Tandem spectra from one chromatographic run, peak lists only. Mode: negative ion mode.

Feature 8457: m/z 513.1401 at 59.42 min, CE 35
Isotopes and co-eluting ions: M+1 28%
163.0499 43
211.1524 8
325.3041 5
349.1336 100
367.2278 10
409.2669 3
469.2359 43

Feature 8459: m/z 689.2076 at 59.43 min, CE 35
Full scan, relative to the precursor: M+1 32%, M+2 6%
545.2170 13
587.1898 81
629.1819 11
647.1906 100

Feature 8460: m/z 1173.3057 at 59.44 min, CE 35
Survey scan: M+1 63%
1087.0996 3
1129.0706 100

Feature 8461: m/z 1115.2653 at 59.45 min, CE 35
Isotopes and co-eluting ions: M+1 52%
985.1586 3
1027.1272 100
1070.7386 18

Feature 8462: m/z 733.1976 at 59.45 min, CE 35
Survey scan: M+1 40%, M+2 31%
339.8192 17
460.3603 20
509.1488 18
545.4390 18
585.2410 15
605.2460 19
630.0286 25
631.1827 20
642.5364 21
654.2896 32
661.8372 20
669.9389 22
673.1940 18
687.2604 70
688.6391 100
689.3650 66
695.4511 15
702.4843 25
709.6821 25
711.2905 56
712.1453 14
715.4050 32

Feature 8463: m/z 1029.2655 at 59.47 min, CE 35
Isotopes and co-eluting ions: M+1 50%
291.1175 4
822.0355 4
985.5190 16
986.1270 100

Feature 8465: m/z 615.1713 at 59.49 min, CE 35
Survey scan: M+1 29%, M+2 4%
307.1031 11
325.2842 6
349.1506 6
389.2426 3
427.2146 21
451.1042 7
469.1846 29
471.1290 100
509.2499 4
513.1265 16
553.2077 9

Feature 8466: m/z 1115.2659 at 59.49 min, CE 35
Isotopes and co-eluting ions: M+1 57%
1027.1467 100
1070.9260 15

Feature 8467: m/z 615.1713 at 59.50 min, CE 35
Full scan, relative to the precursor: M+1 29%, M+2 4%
307.1622 8
308.1981 6
325.2060 6
326.2372 4
350.1429 4
427.2656 6
428.2817 21
451.0921 4
452.1453 7
469.2339 13
470.2225 30
471.1403 26
472.1407 100
510.0701 6
513.2582 5
514.2531 21
543.8941 5
554.1616 13
572.3295 3
584.5175 4

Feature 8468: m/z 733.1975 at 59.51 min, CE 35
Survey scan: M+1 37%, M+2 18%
299.2906 8
417.2502 8
526.3798 8
530.3596 8
563.3044 24
570.3488 10
575.9530 8
581.3539 20
584.3102 29
587.2539 28
645.1888 16
646.6739 16
672.7706 14
673.6722 14
686.9131 10
687.6671 24
689.1536 100
697.4108 9
702.2747 9
703.5693 8
710.6500 29
715.0748 23

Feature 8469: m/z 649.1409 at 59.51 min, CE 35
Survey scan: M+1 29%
269.1358 3
516.2151 4
546.2172 6
547.2599 8
587.2137 6
605.1750 100
607.2496 5
630.2112 5

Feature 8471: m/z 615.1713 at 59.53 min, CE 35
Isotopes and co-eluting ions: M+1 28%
307.0616 15
325.1281 6
349.1273 7
389.1464 3
425.1891 4
427.2471 24
451.0979 9
469.2214 41
471.1250 100
509.2106 5
513.1082 20
553.1418 13
571.2656 4

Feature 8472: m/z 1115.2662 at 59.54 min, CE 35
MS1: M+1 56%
1027.1448 100
1071.0098 18

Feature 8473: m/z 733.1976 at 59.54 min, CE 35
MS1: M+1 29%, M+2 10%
465.3035 13
545.3740 11
562.9821 12
569.2041 28
577.4372 10
584.1923 29
584.9727 11
587.2576 14
601.1583 12
604.7827 19
618.1125 10
641.0945 18
642.6978 14
645.1135 12
647.1817 20
674.8292 28
687.1064 18
688.2919 24
689.2654 100
702.0088 12
703.2840 18
715.3998 13

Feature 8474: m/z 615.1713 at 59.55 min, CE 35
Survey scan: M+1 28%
307.1198 8
308.1783 11
325.1847 4
350.2299 5
427.1284 13
428.3058 19
451.2278 5
452.1971 10
469.1567 17
470.1955 50
471.1491 25
472.1012 100
510.2397 8
513.1316 5
514.0816 21
542.4669 7
543.7403 11
553.4509 4
554.1636 16
564.5398 4
572.3554 5
584.6277 7

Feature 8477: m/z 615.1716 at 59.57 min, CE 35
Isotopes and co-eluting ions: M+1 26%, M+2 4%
307.1991 11
325.2004 4
349.2504 5
389.2087 3
425.1095 4
427.1204 22
451.1024 11
469.1180 46
471.2410 100
509.2567 6
513.1038 17
542.3250 4
553.1305 11
571.2684 3

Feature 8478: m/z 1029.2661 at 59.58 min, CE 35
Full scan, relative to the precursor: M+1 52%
291.1534 4
985.0491 100

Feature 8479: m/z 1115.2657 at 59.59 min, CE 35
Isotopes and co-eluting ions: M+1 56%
1027.3301 11
1028.1964 100
1071.3086 6
1072.0721 20

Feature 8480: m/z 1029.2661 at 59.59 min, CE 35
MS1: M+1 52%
660.0200 3
985.3126 12
986.2498 100

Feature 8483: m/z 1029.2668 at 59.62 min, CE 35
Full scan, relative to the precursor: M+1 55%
985.0752 100

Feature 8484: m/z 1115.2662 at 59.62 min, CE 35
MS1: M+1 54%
1027.3209 29
1028.2488 100
1029.7874 8
1071.4434 12
1072.1395 20

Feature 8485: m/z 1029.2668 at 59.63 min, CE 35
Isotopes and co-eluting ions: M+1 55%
291.0807 4
986.0331 100

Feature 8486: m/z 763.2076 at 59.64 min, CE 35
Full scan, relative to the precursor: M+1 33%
617.1954 8
718.4160 6
719.1174 100

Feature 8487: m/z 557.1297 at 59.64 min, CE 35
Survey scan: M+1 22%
513.1867 100
514.1436 33
534.9715 4

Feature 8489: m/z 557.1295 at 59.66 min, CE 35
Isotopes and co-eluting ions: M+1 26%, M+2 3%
513.1339 100

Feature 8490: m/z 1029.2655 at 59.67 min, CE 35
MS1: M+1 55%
291.1202 4
985.0842 100

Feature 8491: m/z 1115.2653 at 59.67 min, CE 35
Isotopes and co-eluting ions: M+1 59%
1027.6382 32
1028.3224 100
1029.7656 4
1071.9185 36

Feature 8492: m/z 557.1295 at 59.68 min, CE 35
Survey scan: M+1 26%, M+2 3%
513.0844 100
514.2117 36
535.2985 4

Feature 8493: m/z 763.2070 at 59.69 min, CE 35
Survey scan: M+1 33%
617.1276 9
719.1839 100

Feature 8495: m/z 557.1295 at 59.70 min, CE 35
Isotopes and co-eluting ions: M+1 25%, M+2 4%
513.1370 100

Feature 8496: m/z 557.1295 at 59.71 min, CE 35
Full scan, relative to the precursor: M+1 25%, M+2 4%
513.1439 100
514.0856 35

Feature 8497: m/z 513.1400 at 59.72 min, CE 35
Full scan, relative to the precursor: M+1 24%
162.9882 63
164.0369 21
349.1334 100
350.1609 71
367.0925 41
368.1724 35
469.2419 14
470.2618 25
492.1070 4

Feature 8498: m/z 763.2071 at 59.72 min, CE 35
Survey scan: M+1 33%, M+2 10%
617.1842 9
719.0202 100

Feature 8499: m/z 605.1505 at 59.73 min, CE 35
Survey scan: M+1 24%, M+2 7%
269.0361 100
311.0916 5
443.1118 6
473.1900 33
545.1624 32
563.2114 74

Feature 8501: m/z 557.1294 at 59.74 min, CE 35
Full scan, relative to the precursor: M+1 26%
513.1407 100

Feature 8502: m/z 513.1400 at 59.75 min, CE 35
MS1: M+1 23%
163.1247 56
349.1440 100
367.1003 57
469.2960 23

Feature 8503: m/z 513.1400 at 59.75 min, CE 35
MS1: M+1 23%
162.9790 68
164.0738 23
349.1376 91
350.2065 100
367.1567 52
368.1814 45
469.1626 12
470.1634 41
492.1203 5

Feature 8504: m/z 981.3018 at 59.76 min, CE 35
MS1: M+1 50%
408.2851 17
433.7878 100
461.0687 13
509.1971 53
547.4632 13
551.3500 26
587.3369 64
628.9120 19
655.0354 17
660.6988 41
673.2868 56
707.0380 40
710.2329 32
779.2113 13
850.0635 16
875.5948 32
894.2346 29
894.8859 28
919.3264 15
933.3799 63
937.4349 65
963.0773 12

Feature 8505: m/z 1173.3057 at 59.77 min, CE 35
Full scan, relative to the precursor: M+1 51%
1088.3909 4
1130.0784 100

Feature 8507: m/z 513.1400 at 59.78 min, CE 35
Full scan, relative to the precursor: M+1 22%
163.0534 52
349.1861 100
367.1420 54
469.2379 27

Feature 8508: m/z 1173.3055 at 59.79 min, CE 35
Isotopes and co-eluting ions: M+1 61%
1129.1609 100

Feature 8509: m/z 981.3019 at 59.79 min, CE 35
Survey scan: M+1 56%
288.1705 63
363.0807 30
383.4585 65
412.8414 17
435.3199 33
508.9493 65
545.2388 29
547.1536 21
565.1650 9
605.3448 13
619.0182 14
655.5604 39
673.1927 74
731.9232 15
735.5366 14
761.4628 10
835.4298 38
846.0175 29
870.2334 49
894.5563 100
895.1727 31
963.4731 44

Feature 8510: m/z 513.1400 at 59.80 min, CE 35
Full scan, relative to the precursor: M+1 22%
162.9850 67
164.0880 30
291.1344 3
349.1659 91
350.1930 100
367.0882 53
368.1654 54
469.1619 12
470.1736 42

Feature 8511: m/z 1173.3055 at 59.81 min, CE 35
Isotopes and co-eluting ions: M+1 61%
1128.8958 3
1130.1470 100

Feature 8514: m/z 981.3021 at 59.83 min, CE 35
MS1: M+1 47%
391.2722 39
433.2665 28
528.8615 33
545.3827 100
627.2150 19
651.4286 23
673.1461 85
691.2603 49
785.7111 33
885.3240 49
909.2073 21
923.2213 19
937.2739 40
963.3521 83

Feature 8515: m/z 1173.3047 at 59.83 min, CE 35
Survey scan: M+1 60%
1129.1191 100

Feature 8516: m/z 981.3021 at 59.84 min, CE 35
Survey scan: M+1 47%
343.1298 18
382.4665 27
434.0118 32
563.5790 28
608.0712 18
635.2404 21
641.2610 23
656.1777 14
674.1862 48
779.1613 17
797.3921 45
818.4482 16
822.8147 24
849.6232 46
877.4149 18
884.3975 100
894.6173 22
895.4502 50
909.9540 18
938.1685 34
964.6560 66
965.9807 50

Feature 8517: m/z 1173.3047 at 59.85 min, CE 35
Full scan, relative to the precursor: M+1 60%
1130.0933 100

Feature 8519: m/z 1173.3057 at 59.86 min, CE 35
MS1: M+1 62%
1129.1328 100

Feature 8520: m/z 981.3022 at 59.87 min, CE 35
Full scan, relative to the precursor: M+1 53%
325.3860 32
509.2054 57
564.3162 19
630.1962 41
663.8909 26
674.5092 24
753.5723 51
806.3600 44
820.4689 17
847.0149 16
851.3191 21
853.4344 25
883.7032 38
889.5389 46
891.5336 25
894.8235 22
895.6896 17
937.7161 32
938.4684 75
943.4053 35
964.0156 56
964.6384 100

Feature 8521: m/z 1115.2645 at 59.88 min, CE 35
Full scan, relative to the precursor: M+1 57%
987.1002 3
1027.5294 7
1029.0371 100
1030.7339 5
1072.2133 3
1073.0061 12

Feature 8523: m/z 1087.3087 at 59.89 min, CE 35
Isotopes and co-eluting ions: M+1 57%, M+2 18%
325.1356 5
327.0200 10
351.1644 5
451.2322 5
469.1965 8
617.1482 24
635.0590 11
717.1224 17
761.0647 19
779.2639 40
820.9928 8
923.2130 100
925.2070 8
943.1475 50
981.2603 18
985.0723 14
999.3251 11
1000.5527 9
1025.2021 7
1043.3419 7
1068.4800 25
1069.1652 45

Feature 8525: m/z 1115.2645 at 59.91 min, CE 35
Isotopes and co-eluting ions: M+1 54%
863.2134 4
985.2502 3
1026.5337 10
1027.2388 100
1028.8837 6
1070.8408 22

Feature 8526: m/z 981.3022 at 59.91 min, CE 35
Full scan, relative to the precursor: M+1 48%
308.3167 18
538.4653 56
543.4249 19
568.9371 16
587.4639 37
763.5739 15
806.2899 35
813.7764 41
817.5181 59
822.3042 57
834.5432 21
848.4500 19
866.4128 29
877.7109 18
884.4791 95
888.5765 45
895.3905 68
922.1731 24
937.9437 26
938.5551 70
953.8582 66
964.2618 100

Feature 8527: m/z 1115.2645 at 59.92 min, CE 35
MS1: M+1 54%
1028.2408 15
1029.1298 100
1031.1600 4
1072.6198 5
1073.2314 10
1099.0642 3

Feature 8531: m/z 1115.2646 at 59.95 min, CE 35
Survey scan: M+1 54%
985.1346 4
1027.0698 100
1028.9905 6
1070.8768 20

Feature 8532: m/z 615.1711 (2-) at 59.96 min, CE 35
291.1713 4
307.1887 15
325.0774 12
349.1840 9
367.1791 4
425.1017 10
427.1841 39
451.1543 13
469.1413 82
471.2250 100
509.3814 9
513.0988 21
529.0858 5
542.1744 10
543.1855 7
553.1923 13
564.2429 5
571.3441 7
584.1259 5
597.3265 6
717.1583 7
761.1971 11

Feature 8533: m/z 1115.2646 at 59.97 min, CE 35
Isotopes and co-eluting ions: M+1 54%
986.9792 4
1027.0452 4
1028.4873 22
1029.2169 100
1030.8439 4
1073.0026 15

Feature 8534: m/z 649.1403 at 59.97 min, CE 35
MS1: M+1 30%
272.1309 9
546.2830 4
547.3445 4
563.2607 5
605.1029 100
630.2701 7

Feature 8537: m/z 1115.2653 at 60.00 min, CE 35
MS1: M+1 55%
985.1599 3
1027.1158 100
1029.0203 9
1070.9309 18

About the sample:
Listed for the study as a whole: Petroselinum crispum, blank sample
Instrument: LTQ-FT (Thermo Fisher Scientific)
Run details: tissue: shoot; cultivar: Paramount; organism: Petroselinum crispum
Title: LC-MS analysis of parsley
Accession: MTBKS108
